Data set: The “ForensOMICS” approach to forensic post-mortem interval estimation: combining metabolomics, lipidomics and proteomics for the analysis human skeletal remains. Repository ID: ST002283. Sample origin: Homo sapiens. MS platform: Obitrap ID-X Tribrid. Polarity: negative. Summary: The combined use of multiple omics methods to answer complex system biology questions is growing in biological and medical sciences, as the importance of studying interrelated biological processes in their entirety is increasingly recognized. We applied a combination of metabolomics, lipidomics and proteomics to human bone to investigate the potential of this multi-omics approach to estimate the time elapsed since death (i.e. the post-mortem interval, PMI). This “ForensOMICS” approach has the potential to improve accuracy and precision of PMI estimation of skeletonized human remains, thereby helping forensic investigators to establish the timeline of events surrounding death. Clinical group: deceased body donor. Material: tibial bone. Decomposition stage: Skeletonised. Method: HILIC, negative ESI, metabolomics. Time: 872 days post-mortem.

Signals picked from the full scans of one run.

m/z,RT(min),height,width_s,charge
1151.696,3.78,4.3e4,7,1
482.383,3.79,5.7e4,8,-
677.473,3.79,5.6e4,22,-
903.611,3.79,4.3e4,9,-
665.461,3.80,1.6e5,23,1
854.641,3.80,1.2e5,19,-
608.427,3.80,6.9e4,6,-
909.627,3.80,4.7e4,22,-
974.698,3.81,6.7e4,15,-
1016.723,3.81,1.5e5,12,1
727.534,3.81,1.2e5,19,-
682.452,3.81,1.1e5,20,-
987.683,3.81,6.5e4,15,-
844.578,3.81,4.2e4,19,-
754.553,3.82,1.1e5,14,-
744.526,3.82,5.0e4,13,-
1046.698,3.82,4.6e4,23,-
759.539,3.82,4.3e4,24,-
737.555,3.84,1.7e5,19,1
454.388,3.84,4.3e4,5,-
807.469,3.85,5.4e4,14,-
920.609,3.85,4.2e4,52,-
753.549,3.86,2.3e5,12,-
898.589,3.86,4.5e4,42,-
945.665,3.86,4.2e4,22,-
1041.738,3.87,1.6e5,15,1
1014.710,3.87,1.4e5,16,-
1029.701,3.87,1.4e5,20,1
1040.727,3.87,1.3e5,20,-
998.717,3.87,1.3e5,15,-
520.908,3.87,7.7e4,159,-
913.616,3.87,6.8e4,25,1
728.537,3.87,5.3e4,18,-
891.616,3.87,4.9e4,19,-
871.570,3.87,4.8e4,11,-
842.561,3.87,4.8e4,34,-
1093.733,3.87,4.7e4,11,-
942.655,3.87,4.4e4,29,-
1002.686,3.87,4.3e4,26,-
877.637,3.88,1.8e5,36,1
947.680,3.88,9.3e4,31,-
1055.718,3.88,8.8e4,27,-
799.568,3.88,5.5e4,10,-
897.587,3.88,4.2e4,52,-
773.554,3.89,1.4e5,23,-
900.605,3.89,7.4e4,29,-
837.639,3.89,5.0e4,8,-
925.620,3.89,4.9e4,4,1
806.457,3.89,4.6e4,6,-
988.689,3.89,4.3e4,14,-
368.081,3.90,2.7e5,220,-
709.524,3.90,1.2e5,12,-
708.468,3.90,1.2e5,19,-
588.895,3.90,5.0e4,46,-
691.477,3.91,1.7e5,19,1
1039.724,3.91,1.5e5,26,-
416.282,3.91,1.3e5,176,-
1001.683,3.91,6.7e4,19,-
783.470,3.91,6.2e4,7,-
957.699,3.91,4.9e4,20,-
935.604,3.91,4.4e4,44,-
660.467,3.91,4.3e4,7,-
1043.682,3.91,4.2e4,25,1
469.259,3.92,1.7e5,5,1
841.601,3.92,1.6e5,18,1
452.268,3.92,1.3e5,5,-
858.599,3.92,1.1e5,22,-
566.245,3.92,9.0e4,4,1
442.240,3.92,8.9e4,5,-
573.414,3.92,8.6e4,8,-
965.688,3.92,7.7e4,29,1
444.237,3.92,7.7e4,5,-
899.604,3.92,6.5e4,27,-
633.341,3.92,5.5e4,28,-
1008.663,3.92,5.2e4,9,-
454.266,3.93,8.4e4,5,-
855.616,3.93,7.0e4,10,1
948.683,3.93,6.6e4,18,-
710.526,3.93,6.0e4,14,-
805.454,3.93,5.5e4,18,-
910.588,3.93,5.0e4,32,-
957.644,3.93,4.5e4,13,1
874.589,3.94,7.1e4,14,-
849.642,3.95,2.4e5,10,1
1013.706,3.95,1.7e5,22,-
571.435,3.95,9.1e4,7,1
455.248,3.95,7.3e4,170,-
885.621,3.95,4.4e4,17,-
735.539,3.97,1.4e5,25,-
816.538,3.97,6.7e4,9,-
883.610,4.00,1.8e5,22,1
865.600,4.00,9.5e4,36,-
1045.704,4.00,5.0e4,14,-
861.642,4.01,2.5e5,10,-
857.597,4.01,1.8e5,24,-
672.511,4.01,7.9e4,19,-
798.615,4.01,7.1e4,9,-
611.451,4.01,4.3e4,15,-
949.695,4.03,9.3e4,34,-
1167.696,4.03,7.1e4,5,1
862.646,4.03,1.5e5,9,1
797.611,4.04,1.7e5,8,-
671.506,4.04,1.5e5,47,-
423.310,4.04,1.1e5,5,1
1027.687,4.06,1.0e5,38,-
698.527,4.06,9.4e4,15,-
736.542,4.06,8.4e4,19,-
700.462,4.06,7.7e4,14,-
873.586,4.06,5.9e4,23,-
950.699,4.06,5.7e4,27,-
783.595,4.06,5.6e4,23,1
813.606,4.06,5.3e4,13,-
637.466,4.06,4.4e4,9,-
835.552,4.06,4.3e4,18,-
459.325,4.07,7.9e4,6,1
794.506,4.07,5.2e4,6,1
731.523,4.07,4.6e4,20,-
727.485,4.10,4.3e4,16,-
779.565,4.11,1.7e5,14,1
939.634,4.12,5.8e4,32,-
823.464,4.15,5.5e4,17,1
927.673,4.16,4.2e4,17,-
806.584,4.17,1.1e5,19,-
836.560,4.17,6.9e4,14,-
829.511,4.17,4.9e4,10,1
709.487,4.18,1.7e5,15,-
732.525,4.18,9.3e4,8,-
705.504,4.18,8.2e4,9,1
723.539,4.19,1.6e5,16,-
923.641,4.19,4.4e4,30,-
1026.673,4.21,4.2e4,43,-
724.542,4.22,8.2e4,16,1
820.565,4.22,8.1e4,10,1
691.501,4.22,7.6e4,6,-
741.549,4.23,7.3e4,17,-
819.559,4.23,5.1e4,31,-
820.184,4.24,6.6e4,6,1
797.611,4.25,2.1e5,9,1
625.466,4.25,2.1e5,18,1
495.367,4.25,5.4e4,6,-
1033.676,4.25,5.4e4,23,-
793.165,4.25,4.8e4,6,1
790.589,4.26,1.3e5,24,-
975.710,4.26,7.7e4,7,-
631.432,4.26,4.5e4,15,1
644.485,4.28,4.4e4,7,-
789.585,4.29,2.3e5,26,-
564.342,4.29,1.4e5,6,1
1009.675,4.29,1.1e5,31,-
505.331,4.29,7.5e4,16,-
882.597,4.32,8.8e4,49,-
840.585,4.32,5.8e4,38,-
855.579,4.33,1.3e5,37,1
717.516,4.33,8.2e4,6,1
861.568,4.33,7.4e4,17,-
761.555,4.36,1.7e5,24,-
1004.707,4.36,1.4e5,25,-
772.375,4.36,7.9e4,108,-
623.450,4.36,5.8e4,9,-
658.451,4.37,9.7e4,16,-
862.574,4.38,8.0e4,12,-
887.586,4.39,1.0e5,13,1
782.456,4.40,7.4e4,11,-
976.715,4.40,5.0e4,33,-
762.558,4.41,8.4e4,24,-
507.367,4.41,6.4e4,6,-
657.448,4.42,1.4e5,14,-
781.454,4.43,1.5e5,11,-
771.560,4.43,1.0e5,19,-
412.121,4.47,5.5e4,77,-
919.609,4.47,4.5e4,25,-
659.463,4.48,1.2e5,17,-
783.467,4.48,6.3e4,13,1
838.569,4.48,4.6e4,45,-
845.572,4.49,1.0e5,29,1
730.553,4.49,9.6e4,25,-
973.656,4.50,5.3e4,20,-
661.463,4.50,4.7e4,9,-
686.482,4.52,2.2e5,19,-
772.558,4.52,1.1e5,29,-
660.467,4.52,5.5e4,17,-
729.550,4.53,1.8e5,26,-
745.539,4.53,8.3e4,34,-
649.466,4.53,7.3e4,15,1
974.659,4.53,4.7e4,12,-
837.642,4.53,4.6e4,14,-
719.516,4.53,4.5e4,33,-
683.464,4.54,1.8e5,18,-
1059.692,4.54,5.0e4,90,-
687.482,4.55,9.6e4,18,-
713.503,4.56,1.1e5,18,-
1153.716,4.56,5.6e4,7,1
746.541,4.58,9.2e4,27,-
685.477,4.59,2.2e5,23,-
783.588,4.59,5.9e4,17,-
867.578,4.60,5.6e4,27,-
593.404,4.61,1.8e5,6,1
849.568,4.61,7.2e4,12,-
951.711,4.61,4.3e4,16,-
1016.665,4.61,4.3e4,12,-
809.483,4.62,1.0e5,18,1
751.533,4.62,4.9e4,11,1
772.519,4.64,6.5e4,6,-
505.330,4.65,2.5e5,6,1
771.516,4.67,1.3e5,7,-
807.469,4.68,1.5e5,8,1
869.541,4.68,5.1e4,11,-
483.326,4.68,4.9e4,50,-
619.307,4.68,4.7e4,6,-
871.589,4.69,7.6e4,28,-
757.572,4.69,5.2e4,26,-
868.579,4.70,5.3e4,8,-
753.548,4.71,7.0e4,9,1
705.516,4.72,9.8e4,7,1
636.458,4.72,8.9e4,6,1
999.671,4.72,8.2e4,10,1
779.562,4.72,8.0e4,21,-
823.552,4.72,6.4e4,12,-
1027.760,4.73,5.8e4,9,-
825.569,4.74,6.4e4,31,1
808.599,4.77,1.3e5,25,-
780.566,4.77,6.8e4,15,-
777.550,4.77,5.3e4,8,1
893.595,4.79,6.6e4,8,-
847.588,4.80,1.1e5,14,-
611.450,4.80,9.2e4,6,1
907.610,4.80,4.7e4,16,-
873.604,4.82,8.6e4,14,-
817.617,4.82,6.4e4,19,1
730.328,4.82,5.7e4,39,-
871.650,4.82,5.6e4,11,1
725.554,4.84,4.4e4,9,-
807.624,4.85,2.4e5,15,1
787.570,4.86,1.3e5,12,1
461.362,4.88,1.4e5,6,1
666.457,4.88,4.2e4,9,-
895.610,4.89,1.1e5,51,-
851.585,4.89,9.7e4,26,1
782.614,4.89,4.2e4,6,-
767.594,4.91,5.4e4,15,-
805.582,4.93,7.2e4,14,1
1055.715,4.93,5.1e4,13,-
1078.706,4.94,4.4e4,41,-
1011.691,4.95,1.9e5,109,-
833.572,4.95,5.4e4,19,1
737.555,4.96,2.2e5,12,1
863.583,4.96,1.5e5,15,1
723.539,4.96,1.0e5,13,-
858.596,4.96,7.9e4,19,1
985.676,4.96,7.4e4,55,-
937.694,4.96,6.1e4,34,-
863.658,4.96,5.2e4,10,-
931.570,4.96,4.5e4,9,-
878.603,4.96,4.5e4,16,-
869.633,4.96,4.4e4,16,-
633.448,4.97,5.5e4,9,-
490.388,4.97,4.7e4,5,-
559.345,4.99,1.2e5,153,-
644.478,4.99,1.0e5,18,1
857.595,5.00,9.6e4,27,-
844.572,5.00,5.5e4,12,-
724.543,5.00,5.1e4,12,-
957.701,5.00,4.6e4,9,-
823.619,5.01,2.2e5,11,1
1038.710,5.01,1.2e5,48,-
609.450,5.01,9.0e4,5,1
921.627,5.01,7.0e4,45,-
893.633,5.01,5.1e4,12,-
973.702,5.01,4.5e4,4,-
831.562,5.01,4.3e4,28,-
889.600,5.02,9.2e4,15,1
673.523,5.03,1.0e5,6,1
642.485,5.03,5.2e4,6,-
909.625,5.03,4.3e4,28,1
813.585,5.04,6.2e4,8,-
1077.704,5.04,5.6e4,58,-
831.633,5.05,1.1e5,21,-
513.333,5.05,4.4e4,4,-
839.585,5.08,9.5e4,59,-
919.648,5.09,6.8e4,12,-
560.347,5.09,5.1e4,7,-
817.579,5.09,4.4e4,28,-
847.588,5.10,1.9e5,14,1
598.284,5.10,5.9e4,4,-
933.702,5.11,5.4e4,7,-
915.576,5.11,4.8e4,10,-
661.466,5.11,4.4e4,16,-
637.466,5.12,8.9e4,13,1
949.656,5.12,7.6e4,47,1
986.678,5.12,5.7e4,26,-
713.517,5.12,4.3e4,12,-
842.600,5.13,7.3e4,20,1
1046.712,5.13,4.7e4,36,-
699.539,5.14,1.5e5,8,1
820.567,5.14,8.8e4,12,-
870.594,5.15,6.6e4,23,-
649.371,5.15,4.3e4,9,-
815.575,5.15,4.3e4,11,1
1083.787,5.15,4.3e4,31,1
966.651,5.16,6.4e4,54,-
965.649,5.16,6.2e4,40,-
941.648,5.16,6.1e4,28,-
920.651,5.16,4.8e4,14,-
889.662,5.17,6.3e4,8,-
983.658,5.18,5.3e4,24,-
892.617,5.18,4.6e4,29,-
894.202,5.19,6.8e4,7,1
869.182,5.19,5.1e4,6,1
941.591,5.20,6.5e4,8,1
1041.779,5.20,4.6e4,26,-
867.183,5.20,4.5e4,6,1
841.598,5.22,9.7e4,40,-
1137.890,5.22,4.4e4,11,1
873.604,5.22,1.7e5,14,1
1017.682,5.22,9.0e4,38,-
663.483,5.22,8.0e4,13,-
967.665,5.23,1.3e5,52,1
757.560,5.23,1.1e5,11,-
808.627,5.23,1.1e5,11,-
1067.794,5.23,7.0e4,25,-
866.602,5.23,6.5e4,33,-
665.496,5.23,5.8e4,11,1
676.390,5.23,5.0e4,14,-
936.683,5.23,4.6e4,23,-
984.661,5.23,4.5e4,20,-
585.450,5.23,4.5e4,13,-
832.636,5.25,6.3e4,19,-
739.534,5.25,5.5e4,11,-
1068.798,5.26,5.0e4,28,-
949.698,5.26,4.8e4,8,-
627.482,5.27,1.6e5,15,1
674.527,5.29,5.2e4,6,-
1057.771,5.29,4.3e4,24,-
923.494,5.30,5.6e4,6,1
659.507,5.30,4.9e4,8,1
855.506,5.31,1.1e5,6,1
673.523,5.32,1.2e5,7,-
659.464,5.33,1.8e5,12,-
783.469,5.33,7.9e4,11,1
922.628,5.33,7.7e4,41,-
722.540,5.33,7.4e4,5,-
625.466,5.33,7.0e4,8,-
873.667,5.33,6.7e4,5,1
733.524,5.33,6.2e4,6,-
1031.719,5.33,6.2e4,24,1
1062.711,5.34,4.8e4,47,-
661.462,5.35,6.2e4,8,1
1179.733,5.36,1.3e5,6,1
660.467,5.36,9.3e4,9,-
942.651,5.37,4.2e4,51,-
755.564,5.38,5.5e4,8,1
597.450,5.38,5.1e4,6,-
672.504,5.38,4.6e4,7,-
598.457,5.38,4.4e4,9,-
759.538,5.39,6.7e4,13,1
699.538,5.40,1.6e5,8,-
687.482,5.40,1.3e5,16,-
691.510,5.40,5.3e4,7,-
747.515,5.41,8.3e4,5,-
689.498,5.42,6.7e4,12,1
809.485,5.44,1.4e5,12,1
734.520,5.44,6.0e4,11,-
735.520,5.44,5.4e4,5,-
949.509,5.44,5.0e4,8,-
748.516,5.44,4.3e4,7,-
877.601,5.45,1.0e5,28,1
763.495,5.45,7.0e4,9,1
765.549,5.45,5.5e4,6,-
605.476,5.45,5.1e4,7,-
881.521,5.46,1.1e5,7,1
688.484,5.46,4.7e4,19,-
795.558,5.47,5.0e4,33,1
782.582,5.48,7.8e4,9,-
725.518,5.48,5.0e4,20,-
1061.709,5.48,7.4e4,30,-
819.633,5.48,6.6e4,12,-
685.521,5.48,6.0e4,8,-
709.523,5.49,7.2e4,9,-
727.534,5.49,5.9e4,6,-
809.574,5.49,5.4e4,22,-
446.374,5.50,7.8e4,6,-
1054.705,5.50,6.8e4,21,-
775.535,5.50,5.7e4,9,-
903.617,5.51,7.9e4,18,1
976.676,5.53,2.0e5,28,-
751.533,5.53,8.4e4,14,-
671.485,5.53,5.3e4,11,-
871.651,5.53,5.1e4,12,1
899.637,5.54,6.3e4,53,-
841.616,5.54,4.9e4,4,-
999.672,5.54,4.4e4,30,-
925.655,5.58,7.8e4,75,-
840.618,5.58,7.5e4,8,-
753.549,5.59,2.7e5,7,1
992.666,5.59,1.2e5,24,-
721.523,5.59,8.1e4,6,1
785.555,5.59,7.7e4,8,1
1079.717,5.59,5.4e4,16,1
599.466,5.60,1.1e5,7,1
827.588,5.61,1.3e5,16,-
